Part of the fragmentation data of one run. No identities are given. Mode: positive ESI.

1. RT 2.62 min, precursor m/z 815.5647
[231.1733, 11], [245.1525, 15],
[247.1686, 33], [261.1844, 17],
[337.2517, 24], [353.2466, 21],
[355.2631, 391], [356.2662, 72],
[371.2578, 16], [373.2743, 1000],
[374.2768, 175], [375.2784, 17],
[389.2682, 12], [391.2832, 16]

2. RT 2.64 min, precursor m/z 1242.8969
[355.2630, 83], [356.2660, 20],
[373.2746, 1000], [374.2771, 249],
[375.2797, 29], [391.2842, 98],
[392.2872, 21], [426.3213, 296],
[427.3242, 62], [431.2762, 30],
[799.5709, 42], [817.5823, 228],
[818.5853, 118], [819.5860, 27]

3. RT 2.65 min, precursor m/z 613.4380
[145.1015, 93], [147.1151, 84],
[161.1320, 81], [213.1640, 114],
[231.1729, 102], [245.1505, 109],
[247.1684, 205], [248.1723, 74],
[261.1843, 115], [337.2552, 111],
[355.2633, 795], [356.2652, 191],
[373.2739, 1000], [374.2777, 265]

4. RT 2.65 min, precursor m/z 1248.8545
[355.2612, 133], [373.2727, 1000],
[374.2764, 663], [375.2778, 226],
[391.2838, 100], [426.3193, 212],
[427.3233, 153], [431.2757, 960],
[432.2779, 328], [449.2866, 235],
[450.2885, 102], [818.5831, 145],
[839.5621, 154], [840.5681, 106]

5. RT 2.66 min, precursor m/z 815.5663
[159.1169, 40], [245.1531, 41],
[247.1689, 90], [261.1847, 54],
[335.2358, 70], [337.2520, 57],
[353.2468, 123], [355.2626, 789],
[356.2656, 179], [371.2575, 130],
[373.2727, 1000], [374.2756, 225],
[389.2673, 303], [390.2705, 98]

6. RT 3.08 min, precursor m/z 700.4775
[119.0855, 33], [226.2513, 32],
[238.2509, 79], [240.2699, 50],
[250.2519, 39], [252.2653, 41],
[268.2628, 1000], [269.2672, 156],
[270.2792, 329], [271.2791, 47],
[286.2749, 78], [288.2885, 433],
[289.2924, 36], [437.1958, 38]

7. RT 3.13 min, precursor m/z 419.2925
[95.0878, 68], [97.1044, 71],
[116.0157, 1000], [119.0793, 68],
[144.0109, 526], [145.0157, 81],
[149.1329, 99], [159.1152, 111],
[162.0219, 920], [179.0456, 85],
[187.1485, 69], [299.2350, 78],
[321.2256, 66], [381.3140, 71]

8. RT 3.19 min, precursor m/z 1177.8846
[288.2930, 79], [299.2577, 139],
[339.2639, 133], [357.2768, 1000],
[358.2826, 296], [375.2889, 224],
[376.2946, 130], [440.2743, 127],
[441.2808, 200], [494.3180, 95],
[517.3364, 87], [767.5812, 88],
[785.5866, 114], [786.5826, 130]

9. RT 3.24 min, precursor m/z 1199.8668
[357.2788, 13], [415.2820, 1000],
[416.2847, 235], [417.2884, 35],
[433.2913, 206], [434.2944, 63],
[807.5736, 139], [808.5756, 79],
[809.5780, 21]

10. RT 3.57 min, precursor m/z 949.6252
[104.1062, 269], [105.1111, 36],
[184.0284, 24], [184.0734, 494],
[185.0767, 46], [258.1100, 43],
[459.2400, 47], [478.3324, 77],
[479.3245, 33], [496.3388, 1000],
[497.2847, 32], [497.3428, 369],
[498.3450, 54], [518.3188, 75]

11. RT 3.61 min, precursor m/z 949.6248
[86.0983, 44], [104.1068, 279],
[126.0226, 28], [184.0735, 473],
[185.0780, 59], [258.0941, 30],
[419.2401, 28], [459.2417, 60],
[478.3345, 58], [496.3381, 1000],
[497.3407, 319], [498.3430, 61],
[518.3196, 92], [519.3251, 36]

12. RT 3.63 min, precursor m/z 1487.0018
[104.1063, 76], [184.0732, 107],
[478.3279, 35], [496.3396, 1000],
[497.3430, 258], [498.3445, 50],
[510.3554, 22], [599.4399, 28],
[600.4398, 11], [991.6708, 457],
[992.6747, 271], [993.6803, 81],
[994.6780, 15], [1487.0057, 13]

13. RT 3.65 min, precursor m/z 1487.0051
[104.1063, 142], [184.0727, 119],
[478.3280, 35], [496.3398, 1000],
[497.3432, 300], [498.3457, 50],
[510.3568, 25], [518.3190, 62],
[519.3283, 19], [599.4408, 40],
[991.6700, 344], [992.6776, 172],
[993.6802, 72], [1013.6524, 23]

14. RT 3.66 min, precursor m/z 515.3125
[86.0957, 44], [104.1057, 504],
[146.9818, 252], [164.9929, 26],
[184.0717, 56], [216.9784, 42],
[313.2727, 315], [314.2739, 37],
[415.2195, 50], [459.2477, 1000],
[460.2503, 123], [478.3298, 55],
[479.3327, 22], [485.7734, 27]

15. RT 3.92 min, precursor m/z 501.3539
[86.0962, 106], [106.1115, 52],
[121.0652, 45], [131.0529, 44],
[184.0731, 84], [185.0787, 75],
[186.0742, 58], [187.1104, 59],
[245.0667, 43], [272.1660, 55],
[300.2200, 45], [444.2482, 48],
[499.3622, 54], [501.3533, 1000]

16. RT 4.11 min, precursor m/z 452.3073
[93.0680, 111], [107.0826, 178],
[120.0101, 338], [120.9934, 201],
[121.0994, 153], [135.1148, 131],
[138.0204, 442], [149.1335, 155],
[162.0217, 709], [164.0154, 182],
[189.1645, 122], [280.2989, 1000],
[281.3018, 303], [298.3084, 243]

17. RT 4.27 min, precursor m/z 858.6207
[104.1059, 70], [184.0764, 43],
[216.0630, 87], [310.3087, 69],
[341.3040, 1000], [342.3088, 200],
[421.2696, 120], [464.3138, 144],
[465.3094, 50], [482.3227, 404],
[483.3273, 143], [487.2787, 110],
[546.3521, 89], [547.3607, 52]

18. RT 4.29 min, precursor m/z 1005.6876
[104.1068, 204], [105.1101, 13],
[184.0734, 373], [185.0763, 28],
[341.3049, 17], [482.3185, 17],
[487.2793, 25], [506.3589, 82],
[507.3614, 17], [524.3701, 1000],
[525.3717, 378], [526.2891, 42],
[526.3774, 62], [546.3491, 52]

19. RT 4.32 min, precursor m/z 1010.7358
[104.1057, 331], [184.0729, 220],
[185.0770, 42], [487.2793, 359],
[488.2794, 127], [489.2864, 32],
[506.3495, 40], [524.3674, 214],
[525.2921, 32], [525.3728, 217],
[526.3760, 92], [546.3510, 1000],
[547.3552, 156], [548.3660, 40]

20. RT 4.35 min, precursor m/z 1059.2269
[104.1063, 361], [184.0724, 264],
[487.2777, 230], [488.2812, 100],
[506.3583, 71], [524.3699, 1000],
[525.3719, 292], [526.3763, 64],
[546.3519, 640], [547.3560, 215],
[548.3555, 61], [627.4693, 42],
[1047.7336, 163], [1048.7308, 88]

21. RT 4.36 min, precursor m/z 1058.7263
[104.1059, 341], [184.0727, 328],
[487.2783, 254], [488.2808, 93],
[506.3586, 73], [524.3709, 1000],
[525.3730, 338], [526.3781, 55],
[538.3849, 55], [546.3526, 818],
[547.3544, 214], [548.3563, 39],
[1047.7338, 188], [1048.7378, 91]

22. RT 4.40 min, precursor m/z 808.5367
[86.0974, 117], [104.1057, 578],
[146.9814, 172], [184.0726, 406],
[240.0925, 110], [342.3114, 120],
[487.2792, 904], [488.2832, 402],
[524.3673, 144], [543.3499, 184],
[546.3503, 1000], [547.3557, 377],
[548.3659, 130], [806.5588, 98]

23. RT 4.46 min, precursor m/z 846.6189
[86.0969, 17], [104.1059, 364],
[105.1103, 24], [146.9805, 43],
[341.3043, 22], [487.2788, 706],
[488.2816, 183], [489.2868, 31],
[546.3519, 1000], [547.3549, 283],
[548.3577, 69], [549.3564, 11],
[666.6357, 17], [684.6469, 13]

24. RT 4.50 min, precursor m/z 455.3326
[86.0983, 74], [88.0176, 86],
[115.0365, 192], [123.1202, 84],
[135.0833, 80], [159.1175, 91],
[197.1291, 70], [225.1595, 70],
[253.1909, 80], [255.1214, 76],
[363.2897, 97], [415.1984, 67],
[452.3342, 78], [455.3336, 1000]

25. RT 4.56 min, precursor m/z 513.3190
[98.9832, 200], [104.1067, 210],
[105.1094, 99], [124.9977, 117],
[155.0116, 241], [173.0201, 118],
[184.0734, 466], [185.0767, 127],
[267.2743, 82], [341.3047, 1000],
[342.3087, 131], [477.2971, 65],
[510.3866, 104], [511.3978, 69]

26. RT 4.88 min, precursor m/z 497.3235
[86.0944, 81], [98.9826, 476],
[104.1044, 259], [109.1038, 79],
[123.1203, 79], [133.0976, 81],
[140.0724, 79], [155.0096, 320],
[157.0146, 77], [173.0200, 173],
[184.0714, 1000], [248.0749, 72],
[262.0996, 90], [315.1234, 77]

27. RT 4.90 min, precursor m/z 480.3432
[89.0583, 95], [98.9850, 262],
[107.0866, 92], [119.0882, 95],
[133.0840, 392], [165.0931, 168],
[179.0394, 97], [179.0717, 248],
[189.1711, 95], [283.1726, 199],
[308.3314, 1000], [309.3341, 104],
[326.3414, 300], [462.3383, 106]

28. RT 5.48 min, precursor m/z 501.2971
[95.0851, 21], [146.0642, 31],
[151.0068, 23], [157.9842, 26],
[158.0218, 25], [163.0833, 22],
[174.0580, 26], [192.0637, 29],
[211.0596, 20], [251.0760, 20],
[252.2765, 22], [466.2296, 24],
[499.3382, 23], [501.2953, 1000]

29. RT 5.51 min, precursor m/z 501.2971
[129.0680, 13], [135.1167, 17],
[136.1209, 13], [141.0129, 13],
[141.1146, 14], [184.0704, 14],
[194.1276, 23], [208.0437, 20],
[255.2170, 13], [411.9468, 16],
[427.2140, 13], [483.2906, 23],
[499.3442, 27], [501.2963, 1000]

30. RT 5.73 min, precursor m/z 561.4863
[95.0838, 118], [104.1060, 225],
[109.1009, 229], [123.1149, 112],
[184.0734, 224], [195.1388, 131],
[223.1682, 116], [279.2322, 193],
[307.2631, 160], [391.3552, 138],
[405.3690, 179], [501.3316, 254],
[543.4775, 233], [561.4858, 1000]

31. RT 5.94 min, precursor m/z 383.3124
[97.0999, 68], [105.0716, 81],
[111.0782, 62], [117.0648, 60],
[118.0860, 134], [128.1037, 55],
[133.1011, 59], [135.1151, 66],
[149.0605, 57], [149.1364, 59],
[201.1315, 70], [229.1482, 59],
[381.3467, 68], [383.3117, 1000]

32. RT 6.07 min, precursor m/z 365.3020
[79.0569, 99], [84.0905, 116],
[93.0709, 87], [95.0757, 87],
[105.0710, 72], [111.1181, 82],
[145.0760, 85], [163.1468, 72],
[185.0090, 114], [251.0917, 77],
[337.1287, 97], [351.1847, 72],
[363.2839, 106], [365.3010, 1000]

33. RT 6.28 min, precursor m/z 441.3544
[91.0471, 68], [107.0821, 73],
[109.1015, 66], [119.0861, 97],
[121.1000, 68], [122.1038, 64],
[125.0569, 70], [147.1206, 119],
[159.1166, 68], [165.0922, 85],
[177.1577, 78], [284.2372, 78],
[302.2591, 66], [441.3536, 1000]

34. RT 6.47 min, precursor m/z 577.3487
[104.1075, 53], [137.0658, 47],
[142.9372, 70], [155.0148, 47],
[161.1235, 50], [164.9216, 108],
[175.0782, 57], [184.0746, 313],
[197.0848, 121], [198.0820, 101],
[272.1134, 62], [310.3060, 68],
[450.1815, 53], [577.3480, 1000]

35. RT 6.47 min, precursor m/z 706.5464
[124.9996, 49], [184.0728, 1000],
[252.2706, 45], [264.2682, 62],
[265.2549, 54], [282.2761, 242],
[283.2771, 96], [300.2858, 82],
[318.2963, 49], [508.4684, 72],
[526.4839, 221], [527.4873, 98],
[544.4965, 57], [545.4995, 58]

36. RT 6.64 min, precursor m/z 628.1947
[167.0559, 171], [223.0631, 671],
[225.0435, 642], [281.0511, 152],
[285.0095, 433], [299.0607, 719],
[300.0617, 212], [303.0195, 250],
[355.0695, 1000], [356.0688, 290],
[357.0698, 291], [359.0258, 304],
[371.0994, 149], [373.0810, 205]

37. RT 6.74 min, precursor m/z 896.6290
[264.2655, 158], [272.2574, 104],
[282.2787, 441], [283.2799, 76],
[300.2881, 230], [314.2704, 70],
[318.3001, 67], [536.5021, 195],
[537.5085, 78], [554.5135, 1000],
[555.5176, 444], [556.5186, 88],
[572.5237, 670], [573.5263, 278]

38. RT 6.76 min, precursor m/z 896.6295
[264.2681, 113], [265.2506, 48],
[272.2591, 73], [282.2784, 364],
[283.2803, 113], [300.2899, 197],
[536.5021, 207], [537.5121, 75],
[554.5136, 1000], [555.5177, 379],
[556.5208, 59], [572.5233, 558],
[573.5281, 175], [574.5287, 50]

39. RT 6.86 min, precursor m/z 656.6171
[163.1445, 89], [177.0912, 100],
[264.2679, 448], [265.2554, 192],
[270.2765, 77], [282.2790, 1000],
[283.2831, 192], [300.2901, 319],
[301.2913, 94], [310.3070, 74],
[620.5931, 127], [621.5992, 109],
[638.6067, 536], [639.6122, 227]

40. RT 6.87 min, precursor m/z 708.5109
[184.0728, 1000], [439.2019, 193],
[495.2613, 985], [496.2721, 339],
[551.3289, 800], [552.3315, 427],
[553.3313, 137], [607.3898, 972],
[608.3928, 315], [609.3942, 170],
[663.4501, 640], [664.4573, 165],
[665.4439, 127], [706.5284, 124]

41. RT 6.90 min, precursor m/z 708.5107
[184.0741, 1000], [299.2616, 102],
[439.2031, 201], [495.2640, 660],
[496.2733, 134], [497.2771, 108],
[551.3281, 864], [552.3353, 139],
[553.3264, 149], [607.3922, 721],
[608.3976, 264], [663.4536, 366],
[664.4555, 377], [706.4989, 121]

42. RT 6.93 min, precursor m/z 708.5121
[184.0730, 1000], [185.0773, 270],
[403.3311, 88], [439.2076, 152],
[441.2113, 90], [495.2646, 394],
[496.2635, 205], [551.3318, 438],
[552.3310, 408], [553.3350, 129],
[607.3861, 512], [608.3903, 244],
[663.4562, 157], [664.4583, 120]

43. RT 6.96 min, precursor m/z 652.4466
[174.1336, 25], [176.1092, 29],
[178.1200, 42], [218.1082, 31],
[218.1539, 1000], [219.1564, 185],
[242.1505, 25], [282.2760, 72],
[300.2869, 36], [435.2988, 800],
[436.3032, 296], [437.3098, 68],
[634.4183, 22], [638.6041, 27]

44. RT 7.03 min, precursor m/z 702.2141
[167.0553, 272], [184.0724, 263],
[223.0631, 658], [225.0428, 282],
[285.0108, 270], [299.0613, 554],
[355.0690, 1000], [356.0693, 304],
[357.0647, 268], [359.0289, 757],
[360.0272, 213], [371.0990, 276],
[373.0812, 226], [429.0870, 341]

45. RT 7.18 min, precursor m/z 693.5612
[174.1283, 74], [184.0744, 294],
[221.2328, 74], [277.2257, 93],
[317.2426, 78], [353.2588, 169],
[444.2776, 80], [519.3417, 74],
[548.0176, 78], [568.3286, 91],
[623.3884, 97], [690.9668, 89],
[691.5839, 93], [693.5637, 1000]

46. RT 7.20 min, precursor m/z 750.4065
[101.0623, 65], [184.0690, 49],
[283.2683, 52], [311.3032, 46],
[693.3544, 76], [695.3494, 50],
[708.4730, 48], [709.3797, 1000],
[709.5494, 47], [710.3841, 590],
[711.3826, 523], [712.3811, 142],
[713.3877, 47], [748.4753, 47]

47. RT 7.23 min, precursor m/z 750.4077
[146.9813, 57], [184.0724, 62],
[270.7030, 48], [292.8511, 46],
[541.3486, 44], [568.5339, 51],
[695.3317, 48], [709.2340, 82],
[709.3796, 1000], [710.2516, 44],
[710.3830, 510], [711.3798, 783],
[712.3864, 216], [713.3873, 66]

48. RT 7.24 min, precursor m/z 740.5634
[89.0634, 40], [133.0877, 34],
[141.1646, 30], [164.0845, 30],
[184.0724, 64], [203.0550, 27],
[399.3502, 30], [485.0741, 26],
[533.2251, 27], [576.5080, 43],
[579.5116, 33], [737.4988, 28],
[738.5514, 135], [740.5638, 1000]

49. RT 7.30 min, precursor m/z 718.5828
[184.0750, 383], [252.2673, 348],
[264.2672, 1000], [265.2675, 231],
[266.2784, 128], [282.2771, 302],
[300.2878, 114], [506.4923, 99],
[518.4868, 146], [519.5002, 151],
[520.5122, 137], [536.5012, 130],
[538.5199, 245], [556.5316, 105]

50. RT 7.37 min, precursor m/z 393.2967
[133.0865, 424], [134.0950, 1000],
[149.0250, 803], [226.9503, 500],
[228.2301, 485], [303.2191, 454],
[322.2485, 530], [323.2305, 409]

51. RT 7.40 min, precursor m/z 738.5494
[107.0708, 16], [164.0003, 16],
[254.2543, 16], [484.3299, 31],
[485.3245, 23], [505.3401, 17],
[513.3326, 16], [548.0224, 16],
[577.4918, 20], [679.9687, 16],
[735.5130, 24], [736.2478, 20],
[736.4593, 18], [738.5491, 1000]

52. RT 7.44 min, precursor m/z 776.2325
[223.0642, 435], [225.0416, 219],
[285.0089, 199], [299.0612, 537],
[300.0598, 171], [303.0180, 147],
[341.0168, 197], [355.0697, 1000],
[356.0699, 351], [357.0687, 197],
[359.0291, 522], [360.0298, 148],
[371.1013, 274], [373.0819, 225]

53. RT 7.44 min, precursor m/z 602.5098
[123.1159, 71], [127.1298, 60],
[145.1027, 52], [184.0759, 67],
[212.1054, 67], [256.1979, 69],
[259.1292, 63], [323.2634, 61],
[479.3362, 58], [479.4059, 56],
[491.4007, 58], [568.3884, 76],
[600.5836, 99], [602.5103, 1000]

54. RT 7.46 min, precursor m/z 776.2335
[184.0735, 167], [223.0640, 398],
[224.0693, 167], [267.0010, 207],
[285.0098, 215], [297.0836, 213],
[299.0610, 211], [303.0196, 220],
[355.0677, 1000], [356.0685, 409],
[359.0261, 383], [360.0270, 189],
[371.0948, 446], [373.0728, 161]

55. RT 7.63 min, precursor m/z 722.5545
[97.1038, 41], [175.1273, 66],
[184.0760, 81], [254.2634, 32],
[265.2487, 35], [303.1770, 34],
[311.1271, 35], [410.2588, 32],
[461.7688, 33], [521.5168, 51],
[539.5159, 46], [594.4176, 33],
[719.5895, 34], [722.5529, 1000]

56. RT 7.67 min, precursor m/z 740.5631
[149.0849, 43], [173.1340, 36],
[184.0734, 51], [186.1243, 39],
[189.1056, 36], [269.0086, 36],
[297.2157, 39], [339.2791, 36],
[468.3108, 36], [486.3467, 44],
[583.9139, 41], [589.2529, 36],
[738.2722, 48], [740.5624, 1000]

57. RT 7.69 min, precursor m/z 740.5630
[165.0118, 31], [177.1662, 31],
[184.0726, 53], [232.1246, 30],
[341.2040, 31], [381.2621, 33],
[410.2720, 35], [448.2787, 38],
[486.3384, 33], [487.3569, 31],
[523.3480, 36], [737.4927, 42],
[738.5497, 47], [740.5651, 1000]

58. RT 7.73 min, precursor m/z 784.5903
[146.9810, 130], [165.0500, 76],
[184.0739, 212], [193.1606, 79],
[215.1265, 68], [255.1536, 85],
[330.1888, 87], [351.2298, 62],
[441.1893, 62], [497.8313, 70],
[564.3698, 70], [583.3932, 102],
[635.4166, 64], [784.5856, 1000]

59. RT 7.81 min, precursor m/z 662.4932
[137.0636, 56], [139.0783, 59],
[184.8982, 56], [234.1469, 58],
[264.2675, 58], [311.2998, 59],
[358.1003, 56], [438.3206, 56],
[594.5063, 1000], [595.1453, 63],
[595.5126, 485], [596.5175, 108],
[616.4928, 108], [660.5266, 65]

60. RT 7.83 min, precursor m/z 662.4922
[90.9773, 78], [184.0681, 65],
[268.2641, 85], [421.2685, 71],
[513.3142, 67], [523.4793, 96],
[547.3416, 67], [590.4130, 65],
[594.3815, 80], [594.4392, 76],
[594.5064, 1000], [595.5099, 640],
[596.5129, 167], [616.4562, 96]

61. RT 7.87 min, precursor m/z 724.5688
[87.0378, 109], [91.0590, 132],
[95.0875, 93], [117.0890, 96],
[184.0749, 91], [247.2039, 91],
[322.1869, 86], [351.2263, 88],
[388.2352, 93], [483.9910, 101],
[563.2542, 93], [594.5060, 199],
[647.3745, 86], [724.5700, 1000]

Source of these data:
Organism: Mus musculus
MS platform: impact
Material: feces
Genotype: ApoE knockout
Project: ApoE-Knockout Mice Hypoxia Antibiotics
